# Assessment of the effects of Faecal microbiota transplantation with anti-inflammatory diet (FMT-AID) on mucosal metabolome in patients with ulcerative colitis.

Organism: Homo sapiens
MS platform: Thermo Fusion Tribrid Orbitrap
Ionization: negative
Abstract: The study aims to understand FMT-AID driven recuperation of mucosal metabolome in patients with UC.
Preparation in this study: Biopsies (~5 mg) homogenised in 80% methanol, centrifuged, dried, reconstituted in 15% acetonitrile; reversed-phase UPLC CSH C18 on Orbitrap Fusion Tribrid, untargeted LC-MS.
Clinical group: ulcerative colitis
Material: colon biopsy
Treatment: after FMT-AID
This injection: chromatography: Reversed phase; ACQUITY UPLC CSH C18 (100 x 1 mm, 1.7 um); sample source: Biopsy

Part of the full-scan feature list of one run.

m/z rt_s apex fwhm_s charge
112.0515 182 6.8e3 19 -
357.8732 182 5.3e3 21 -
91.0132 184 3.9e4 16 -
353.8961 184 2.7e4 74 -
248.9001 184 2.3e4 71 -
163.9413 184 1.4e4 90 -
299.9192 184 7.8e3 39 -
85.0293 184 7.6e3 53 -
437.8486 184 7.5e3 35 -
126.9049 184 7.4e3 27 -
326.9037 184 6.8e3 32 -
226.9661 184 6.7e3 39 -
145.9416 184 6.0e3 9 -
205.9359 186 2.2e4 119 -
104.0207 186 1.6e4 108 -
89.0335 186 1.3e4 48 -
98.9642 186 1.1e4 142 -
316.8875 186 9.5e3 43 -
240.9030 186 9.2e3 76 -
184.8897 186 8.4e3 92 -
164.8954 186 8.2e3 105 -
116.9425 186 7.9e3 98 -
196.9411 186 7.2e3 50 -
177.0206 186 7.2e3 16 -
113.0606 186 6.1e3 30 -
266.9240 186 6.0e3 25 -
257.9137 187 3.0e4 82 -
378.9186 187 2.7e4 48 -
307.8907 187 2.2e4 76 -
372.9015 187 1.7e4 43 -
88.0039 187 1.3e4 401 -
369.8611 187 1.1e4 76 -
257.0781 187 1.0e4 18 -
341.9997 187 8.7e3 73 -
403.8787 187 8.2e3 39 -
433.8717 187 8.1e3 23 -
174.9515 187 6.5e3 7 -
195.9891 187 5.7e3 12 -
297.9009 187 5.4e3 28 -
90.9934 189 4.2e4 11 -
162.8933 189 1.8e4 124 -
204.9667 189 1.8e4 103 -
361.0908 189 1.5e4 16 -
160.8926 189 1.4e4 128 -
90.9968 189 1.1e4 37 -
75.0013 189 7.6e3 9 -
112.9720 189 7.1e3 19 -
329.8386 189 7.0e3 35 -
286.9699 189 7.0e3 16 -
139.0035 189 6.9e3 80 -
135.9019 189 6.8e3 60 -
252.9035 189 6.2e3 43 -
385.8679 189 5.0e3 23 -
98.9557 191 5.1e4 289 -
91.0132 191 4.2e4 23 -
196.9852 191 1.4e4 7 -
141.0192 191 1.3e4 389 -
671.0740 191 1.2e4 9 -
190.8884 191 1.2e4 211 -
237.9304 191 1.1e4 282 -
709.1125 191 7.6e3 12 -
79.9572 191 6.8e3 69 -
252.9164 191 5.5e3 14 -
655.1094 193 2.7e4 18 -
306.0767 193 1.2e4 14 -
272.1253 193 1.0e4 27 -
102.9323 193 9.1e3 43 -
211.0612 193 8.5e3 69 -
664.0567 195 2.7e4 18 1
649.0921 195 2.0e4 14 -
67.9049 195 1.7e4 14 -
283.9135 195 6.9e3 35 -
90.9081 195 5.0e3 18 -
218.0670 196 1.3e4 16 -
201.0881 196 1.1e4 43 -
677.0913 196 7.7e3 11 -
267.0638 198 1.9e4 16 -
199.0724 198 1.3e4 18 -
227.8945 198 1.1e4 289 -
88.0120 198 1.0e4 337 -
345.1417 198 6.9e3 16 -
264.1372 200 5.3e4 19 -
365.0411 202 8.6e4 12 1
326.0566 202 8.4e4 12 1
350.0720 202 4.9e4 12 -
328.0901 202 4.4e4 12 -
267.0670 202 4.1e4 9 -
365.0506 202 3.7e4 12 -
313.0792 202 3.4e4 12 -
325.0324 202 3.1e4 14 -
267.0254 202 2.7e4 9 -
550.1656 202 2.5e4 9 -
267.1215 202 2.4e4 11 -
343.0897 202 1.6e4 12 -
318.0613 202 1.2e4 18 -
533.0066 202 1.1e4 18 -
455.0108 202 1.0e4 7 -
412.0427 202 1.0e4 9 -
161.8939 202 9.0e3 73 -
123.0280 202 6.8e3 18 -
